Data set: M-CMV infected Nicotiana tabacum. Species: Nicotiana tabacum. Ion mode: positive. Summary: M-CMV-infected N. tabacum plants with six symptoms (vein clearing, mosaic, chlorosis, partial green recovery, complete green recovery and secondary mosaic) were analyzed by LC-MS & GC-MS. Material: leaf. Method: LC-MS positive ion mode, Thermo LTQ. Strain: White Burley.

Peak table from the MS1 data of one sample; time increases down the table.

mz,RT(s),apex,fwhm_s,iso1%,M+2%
361.1,42,2.0e4,3,29,-
285.2,42,1.8e4,3,-,-
391.2,42,1.7e4,5,-,-
108.0,42,1.4e4,8,-,-
159.1,43,3.4e4,4,-,-
261.0,43,3.3e4,4,-,-
249.2,43,2.6e4,5,-,-
100.0,43,7.3e4,2,-,-
129.0,43,6.7e4,2,-,-
298.0,43,3.0e4,2,-,-
254.0,43,1.6e4,2,-,-
235.1,43,1.5e4,8,-,-
396.1,43,1.5e4,2,21,-
132.0,43,6.7e4,2,-,-
127.1,43,3.6e4,6,-,-
247.1,43,3.0e4,2,-,-
292.2,43,1.7e4,4,-,-
360.2,44,4.6e4,5,-,-
161.1,44,4.4e4,4,-,-
111.0,44,3.5e4,4,-,-
125.0,44,3.4e4,4,-,-
110.1,44,3.0e4,3,-,-
373.4,44,5.5e4,2,-,-
150.1,45,6.3e4,2,-,-
269.0,45,3.6e4,4,16,-
222.1,45,3.1e4,5,-,-
532.2,45,2.5e4,2,23,-
291.0,45,2.1e4,4,-,-
394.0,45,1.9e4,3,-,-
251.2,45,1.7e4,5,-,-
255.0,46,7.3e4,3,-,-
370.3,46,4.9e4,2,25,-
308.0,46,4.6e4,3,-,-
849.9,46,4.3e4,2,33,-
340.1,46,4.1e4,3,19,-
416.3,46,2.6e4,2,-,-
515.1,46,1.6e4,3,-,-
276.2,46,2.3e4,3,-,-
277.3,46,2.1e4,3,-,-
268.2,46,1.9e4,3,-,-
369.5,46,1.7e4,2,-,-
143.2,47,2.4e4,12,-,-
144.1,47,5.4e4,2,-,-
207.1,47,2.5e4,5,-,-
310.0,47,1.4e4,2,-,-
401.1,47,1.4e4,4,-,-
224.1,48,3.9e4,11,-,-
215.2,48,1.9e4,4,-,-
184.1,48,4.4e4,3,-,-
248.0,48,2.1e4,2,-,-
474.8,49,3.1e4,2,-,-
783.0,49,2.8e4,3,-,-
365.3,49,2.5e4,3,34,19
522.2,49,5.4e4,2,47,-
684.1,49,4.6e4,4,-,-
324.5,49,2.7e4,3,-,-
517.0,49,2.5e4,2,21,-
504.8,49,1.8e4,2,-,-
195.0,50,6.3e4,2,-,-
738.0,50,4.1e4,2,35,8
685.0,50,4.0e4,3,26,-
342.4,50,2.6e4,2,-,-
91.9,50,1.9e4,3,-,-
289.2,50,1.8e4,2,-,-
712.6,50,1.6e4,2,43,-
269.2,50,1.6e4,2,-,-
179.1,51,5.0e4,2,-,-
442.0,51,1.4e4,3,-,-
475.0,51,2.1e4,2,40,-
816.8,51,1.9e4,3,-,-
306.2,51,1.4e4,2,-,-
264.3,51,5.0e4,2,-,-
206.2,51,4.0e4,5,-,-
190.1,51,3.9e4,3,-,-
138.1,51,3.1e4,2,-,-
265.4,51,1.9e4,2,-,-
162.1,52,6.4e4,3,-,-
258.1,52,1.7e4,8,-,-
529.9,52,1.7e4,2,41,22
267.2,52,3.2e4,2,-,-
380.0,52,1.6e4,4,-,-
445.0,52,1.6e4,2,-,-
441.0,52,1.4e4,7,-,-
249.1,53,3.6e4,3,-,-
236.1,53,2.3e4,2,-,-
436.8,53,2.1e4,4,-,-
287.9,53,2.0e4,2,-,-
278.3,53,1.8e4,3,-,-
158.1,53,1.4e4,12,-,-
157.0,53,6.1e4,4,-,-
166.9,53,5.1e4,4,-,-
256.1,53,4.7e4,2,-,-
192.1,53,4.4e4,2,-,-
203.1,53,2.8e4,2,-,-
472.8,53,2.7e4,2,28,-
248.0,53,2.7e4,4,-,-
240.2,53,2.0e4,3,-,-
457.0,53,1.5e4,2,-,-
245.3,53,3.8e4,2,-,-
247.3,53,2.7e4,3,-,-
